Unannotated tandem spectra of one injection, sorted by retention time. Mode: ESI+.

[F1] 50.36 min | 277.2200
67.0550/2
81.0705/3
93.0704/2
95.0496/5
121.1015/3
123.0443/11
123.1170/2
124.0521/17
125.0599/10
129.0184/3
133.0497/4
147.1168/2
149.1326/3
151.0390/3
155.0339/3
157.0495/100
158.0529/4
163.1481/2
167.0339/2
193.1224/2
203.0913/3
207.1380/4
217.1951/5
231.0652/4
241.1950/3
259.0601/19
259.2057/4
277.2161/27

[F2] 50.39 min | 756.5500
87.0446/2
89.0603/19
133.0860/17
177.1122/4
184.0734/3
245.2262/3
263.2368/2
299.2335/2
307.2632/12
325.2737/100
326.2766/4
365.1358/4

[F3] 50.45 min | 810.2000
184.0734/11
259.0602/5
271.1904/2
273.0756/100
274.0788/5
285.2062/2
287.0550/3
297.0758/2
395.0759/2
409.0918/4
447.1074/13
473.0870/5
475.1024/9
487.1025/6
489.1178/3
503.0971/4
515.0988/2
517.1130/6
566.1210/2
608.1313/4
609.1381/2
719.1759/2
747.1709/4
775.1661/2

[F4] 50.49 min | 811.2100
89.0603/3
184.0734/27
241.1800/3
255.1958/4
257.1747/3
259.0601/6
269.2112/4
271.1903/5
273.0757/100
274.0791/21
283.2267/3
285.2060/6
287.0550/3
299.2212/2
409.0919/5
447.1073/12
448.1106/4
473.0870/5
474.0906/3
475.1025/9
476.1059/3
487.1022/4
489.1170/3
503.0972/4
517.1131/6
518.1160/3
608.1307/3
609.1364/3

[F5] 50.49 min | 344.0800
105.0339/26
106.0372/2
151.0390/90
163.0754/100
164.0788/13
194.0497/4
195.0461/3

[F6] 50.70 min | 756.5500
87.0448/2
89.0603/23
109.1014/2
133.0860/20
142.1592/4
177.1122/5
184.0733/3
245.2265/3
263.2370/3
299.2331/4
307.2630/16
325.2736/100
326.2773/5
365.1360/5

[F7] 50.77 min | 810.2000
89.0602/6
133.0862/6
184.0734/63
213.1484/5
227.1641/6
229.1434/4
241.1790/5
243.1590/5
255.1950/5
257.1745/10
259.0601/10
269.2113/9
271.1900/5
273.0757/100
274.0790/5
283.2271/9
285.2062/4
297.2425/11
299.2211/8
409.0917/5
447.1072/13
473.0876/5
475.1024/9
487.1023/7
503.0978/5
517.1125/9
608.1305/4
747.1721/4

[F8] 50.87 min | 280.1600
57.0707/10
141.0546/2
149.0233/100
150.0266/12
167.0339/3

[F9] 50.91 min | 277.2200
95.0496/4
123.0443/9
124.0521/14
125.0599/9
129.0184/2
133.0497/4
151.0390/2
155.0340/3
157.0495/100
158.0529/4
185.0446/2
203.0914/4
231.0652/3
259.0601/17
277.2162/9

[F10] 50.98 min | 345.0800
105.0339/6
106.0373/3
151.0390/100
152.0423/4
163.0754/17
164.0788/18
195.0460/7
345.0775/3

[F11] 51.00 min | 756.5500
87.0446/3
89.0603/24
95.0860/2
109.1014/2
114.1279/2
133.0860/19
142.1591/4
177.1122/4
184.0733/5
245.2267/3
263.2369/3
299.2328/3
307.2629/21
325.2736/100
326.2777/4
365.1360/6

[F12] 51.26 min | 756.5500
81.0705/3
87.0447/2
89.0603/27
95.0861/4
109.1014/3
123.1172/2
133.0861/24
177.1123/5
184.0735/4
227.2003/3
245.2265/5
263.2368/5
281.2477/2
289.2527/2
307.2631/29
325.2737/100
326.2769/4
365.1353/3
369.2997/2

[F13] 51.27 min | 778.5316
87.0447/2
89.0603/22
133.0860/18
147.1167/2
161.1325/3
177.1122/4
267.2107/2
285.2211/4
303.2318/100
304.2352/6
365.1362/5
435.2510/2

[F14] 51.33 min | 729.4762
72.0816/4
87.0447/2
89.0603/4
114.1280/100
133.0859/5
179.0703/3
184.0735/3
184.2060/7
201.1230/4
202.2165/11
211.1078/4
212.2008/5
229.1184/11
253.2162/3
256.1656/11
282.2063/8
297.2422/3
298.2487/21
299.2328/53
300.2362/2
316.2593/10
414.2232/6
439.3645/7
440.3474/15
631.4528/3
632.4363/6
667.4735/4
668.4581/11

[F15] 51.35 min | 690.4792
89.0603/18
133.0861/16
161.1326/3
175.1484/2
177.1124/4
285.2212/3
303.2319/100
304.2353/5

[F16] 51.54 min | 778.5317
87.0446/2
89.0603/19
133.0861/16
161.1325/2
177.1123/5
267.2105/3
285.2214/3
303.2319/100
304.2354/5
329.2468/2
575.5040/2

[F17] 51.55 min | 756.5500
81.0705/2
87.0446/4
89.0603/30
95.0860/3
97.1017/2
109.1017/3
114.1281/3
123.1171/4
133.0861/23
177.1124/5
184.0736/5
211.1694/2
227.1641/2
245.2269/4
263.2370/6
307.2632/33
325.2738/100
326.2770/5
365.1362/5
366.1393/2

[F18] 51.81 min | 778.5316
87.0446/2
89.0603/20
133.0860/17
161.1325/2
177.1122/4
184.0732/2
267.2108/2
285.2214/4
303.2317/100
304.2353/7
329.2474/2
435.2499/2

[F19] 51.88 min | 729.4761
72.0815/3
89.0602/5
114.1280/100
115.1315/3
133.0862/4
179.0702/3
184.0732/3
184.2062/6
201.1236/6
202.2167/8
211.1080/3
212.2008/5
229.1185/9
256.1656/8
273.1078/2
281.2226/3
282.2060/6
298.2488/23
299.2328/52
316.2594/10
414.2238/4
439.3646/8
440.3479/19
589.5200/3
606.4211/3
632.4387/4
667.4764/3
668.4586/10

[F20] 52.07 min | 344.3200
60.0452/12
81.0705/4
83.0862/3
91.0548/2
95.0860/4
97.1017/3
101.0238/3
102.0554/2
105.0339/27
106.0372/5
109.1015/3
151.0390/23
163.0754/100
164.0788/28
266.2842/15
284.2948/11
302.1444/3
308.2947/10
325.2735/5
326.3052/76
327.3088/6

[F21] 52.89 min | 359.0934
59.0612/3
151.0390/100
152.0424/4
163.0754/20
165.0547/37
166.0580/2
195.0460/2
209.0616/6
283.0600/3
284.0635/10
302.0743/4
323.0914/17
359.0933/3

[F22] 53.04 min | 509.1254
151.0390/100
152.0423/3
165.0547/37
209.0614/3
253.2163/4
358.0966/5
359.0931/32

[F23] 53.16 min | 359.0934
151.0390/100
152.0424/4
163.0754/13
165.0547/36
195.0461/2
209.0616/6
284.0634/4
323.0913/18
359.0933/4

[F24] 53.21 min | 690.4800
89.0603/14
133.0860/15
177.1126/4
184.0732/3
259.2057/5
285.2212/5
289.0706/3
299.1098/3
303.2318/100
304.2354/5
427.1026/3
575.5034/2

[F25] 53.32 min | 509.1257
151.0390/100
152.0424/4
165.0547/36
166.0579/2
209.0614/2
358.0968/5
359.0932/35
360.0968/2

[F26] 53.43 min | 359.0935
151.0391/100
152.0424/5
163.0754/18
165.0547/37
209.0617/6
284.0636/4
323.0914/31
359.0932/3

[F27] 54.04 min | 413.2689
95.0861/21
100.1126/24
107.0859/18
109.1016/26
121.1015/25
123.1171/22
127.0392/17
133.1014/25
135.1170/42
139.0391/100
149.1326/18
153.0547/22
159.1170/17
175.1485/19
179.0704/27
193.0861/16
201.1639/25
203.1794/19
205.0861/66
217.0861/23
219.1017/32
245.1172/16
259.1330/72
269.2265/20
271.1329/82
273.1485/40
395.2585/42
413.2668/52

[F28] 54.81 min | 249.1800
118.0780/16
133.1013/4
150.0676/13
160.1247/10
161.0961/100
162.0995/2
176.1196/19

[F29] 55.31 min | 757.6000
60.0452/2
133.1013/2
147.1169/2
184.0734/100
247.2421/3
259.2421/13
260.2453/3
276.2686/66
277.2720/17
294.2793/5
300.2897/12
301.2930/3
366.3369/2
396.3474/7
397.3508/2
558.5247/8
559.5283/6
560.5396/3
576.5350/2

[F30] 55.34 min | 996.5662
86.0971/31
215.1387/3
237.1960/10
256.1654/4
284.1607/20
296.2327/4
302.1705/17
335.2327/11
353.2430/16
448.3173/38
449.2738/3
466.3275/14
534.3635/4
562.3602/13
580.3704/9
590.3909/4
607.4415/4
608.4023/3
608.4504/3
676.4639/3
693.4901/10
703.4735/18
704.4619/8
720.5002/32
721.4855/100
722.4891/8
738.5116/13
786.1654/3

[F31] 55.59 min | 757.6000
60.0452/3
96.0813/3
133.1012/3
135.1169/2
147.1169/3
184.0734/100
247.2421/3
259.2420/19
260.2454/5
276.2685/89
277.2719/24
294.2791/7
300.2896/17
301.2931/4
338.3051/2
366.3366/3
378.3366/2
396.3472/8
397.3505/3
558.5245/10
559.5278/7
560.5397/4
561.5437/2
576.5354/3
577.5392/2

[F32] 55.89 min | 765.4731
184.0735/6
185.0768/2
297.2429/2
325.2736/4
492.2803/2
520.2740/3
575.5048/2
592.4407/2
659.4467/38
660.4482/4
677.4570/6
693.4885/16
703.4733/6
721.4833/100
722.4855/10

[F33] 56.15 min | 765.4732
184.0733/3
186.0775/3
229.1436/2
325.2733/4
492.2791/2
520.2741/3
659.4461/40
660.4501/5
677.4565/4
693.4882/16
703.4734/7
721.4827/100
722.4865/10

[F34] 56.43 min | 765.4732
184.0734/6
186.0777/2
229.1435/3
325.2736/4
492.2781/2
520.2755/3
575.5037/2
659.4465/37
660.4484/4
677.4576/4
693.4881/17
703.4722/6
721.4830/100
722.4858/9

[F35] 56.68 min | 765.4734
89.0603/4
114.1281/2
184.0734/8
185.0769/3
185.1174/2
186.0780/4
229.1434/4
307.2632/3
325.2737/5
520.2744/3
575.5045/2
659.4465/36
660.4495/4
677.4582/4
693.4886/15
703.4722/6
721.4832/100
722.4859/14
733.2099/2

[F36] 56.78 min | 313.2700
91.0547/100
92.0581/3
149.0233/50
292.0840/4
313.2734/12

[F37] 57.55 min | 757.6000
56.0504/3
60.0452/4
81.0705/2
95.0860/2
96.0813/3
121.1016/2
133.1013/3
135.1168/2
147.1170/3
184.0734/75
247.2420/4
259.2421/19
260.2453/5
276.2686/100
277.2720/24
294.2791/7
300.2897/17
301.2933/5
338.3054/3
366.3367/4
396.3474/9
397.3506/3
558.5247/13
559.5282/9
560.5400/5
561.5455/3
576.5353/4
577.5380/3

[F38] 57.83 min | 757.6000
60.0452/3
96.0813/2
133.1013/2
147.1169/3
184.0734/100
247.2419/3
259.2420/16
260.2455/4
276.2685/79
277.2719/20
294.2791/6
300.2896/14
301.2930/4
338.3051/2
366.3366/2
378.3366/2
396.3471/8
397.3504/3
558.5244/10
559.5278/7
560.5394/3
576.5346/3
577.5377/2

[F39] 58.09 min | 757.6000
184.0733/100
259.2420/11
260.2453/3
276.2685/53
277.2719/13
294.2791/4
300.2897/9
301.2930/2
396.3471/5
558.5244/7
559.5278/4
560.5389/2

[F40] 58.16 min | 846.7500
87.0446/3
89.0603/18
95.0860/2
133.0860/15
177.1122/4
283.2631/100
284.2665/9
547.4724/4
549.4879/10
573.4877/6
575.5034/7
601.5192/4

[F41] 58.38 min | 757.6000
184.0733/100
259.2420/4
276.2685/17
277.2719/5
283.2631/12
300.2897/3
558.5244/2

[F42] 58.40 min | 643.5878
59.0500/6
59.0612/2
73.0292/2
89.0603/4
117.0916/2
133.0860/4
137.0083/2
153.0034/17
155.0191/16
171.0140/100
172.0135/3
194.0301/3
283.2632/2
284.2664/2
345.2787/3
365.1360/18
389.2902/6
391.3058/67
392.3075/6
407.3008/20
601.4868/2
602.4879/3
625.5793/2
643.5874/16

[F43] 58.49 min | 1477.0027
114.1280/7
184.0733/100
298.2490/13
299.2329/31
405.1774/9
415.1619/10
433.1713/13
439.3640/14
440.3480/30
546.2562/8
553.4321/8
574.2867/12
592.2985/7
653.4951/9
654.4790/17
687.3699/7
789.4744/15
854.5007/7
872.5121/34
890.5228/8
957.5980/8
985.5959/24
1002.6226/9
1003.6076/16
1126.7137/8
1144.7198/20
1424.9338/8
1441.9629/9

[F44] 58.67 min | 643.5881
59.0500/5
87.0447/3
89.0603/4
137.0086/2
153.0035/18
155.0191/16
171.0141/100
194.0302/3
311.2945/2
365.1363/9
389.2900/5
391.3059/66
392.3083/5
407.3009/20
602.4878/3
643.5876/16

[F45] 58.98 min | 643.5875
59.0500/3
87.0447/3
89.0603/2
133.0859/3
153.0034/13
155.0191/16
171.0140/100
194.0299/2
365.1359/6
389.2899/4
391.3058/66
392.3081/8
407.3009/18
602.4879/2
643.5872/17

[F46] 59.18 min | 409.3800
69.0706/16
95.0860/3
109.1015/3
135.1169/2
149.1325/3
191.1794/6
203.1795/2
205.1951/3
323.1276/100
324.1310/11
335.1275/56
336.1310/6
349.1432/17
391.1901/97
392.1934/14
409.3827/3

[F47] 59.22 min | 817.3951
69.0707/3
184.0734/12
323.1277/40
324.1313/2
335.1277/15
349.1433/4
391.1902/100
392.1935/7

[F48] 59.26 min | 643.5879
59.0499/3
89.0603/3
137.0086/3
153.0034/19
155.0190/16
171.0139/100
172.0129/3
194.0299/3
365.1353/3
389.2897/7
391.3056/70
392.3078/6
407.3006/17
601.4857/2
602.4882/2
625.5764/2
643.5866/17

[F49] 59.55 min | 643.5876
59.0500/3
89.0603/6
133.0860/5
137.0086/2
153.0034/20
155.0190/15
171.0139/100
172.0131/2
365.1360/4
389.2892/5
391.3056/68
392.3083/5
407.3005/17
601.4843/2
602.4863/2
643.5872/17

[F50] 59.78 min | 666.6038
153.0034/15
155.0190/18
171.0139/100
172.0127/3
194.0302/2
283.2629/4
309.2786/9
311.2947/4
389.2897/4
391.3057/50
392.3080/5
407.3007/11
643.5871/9

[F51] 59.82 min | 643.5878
59.0499/3
89.0603/3
133.0860/3
153.0034/12
155.0191/14
171.0140/100
194.0301/3
365.1360/3
389.2893/5
391.3058/61
392.3080/5
407.3009/18
602.4879/3
643.5867/16

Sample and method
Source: Aspergillus nidulans
Mass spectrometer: Q Exactive
Preparation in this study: Organic solvent extracts of fungal cultures analysed by LC-MS/MS on a Q Exactive.
Study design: Aspergillus nidulans wild type is compared with a strain in which the histone deacetylase RpdA is knocked down, to see how HDAC loss changes the secondary metabolome. Three biological replicates of each strain were extracted with organic solvent.
Sample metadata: genotype: rpdA knockdown; strain: FGSC A4; extract: organic solvent extract
Project: Effect of HDAC inhibition on metabolome of Aspergillus nidulans and discovery of many aspercryptins
Keywords: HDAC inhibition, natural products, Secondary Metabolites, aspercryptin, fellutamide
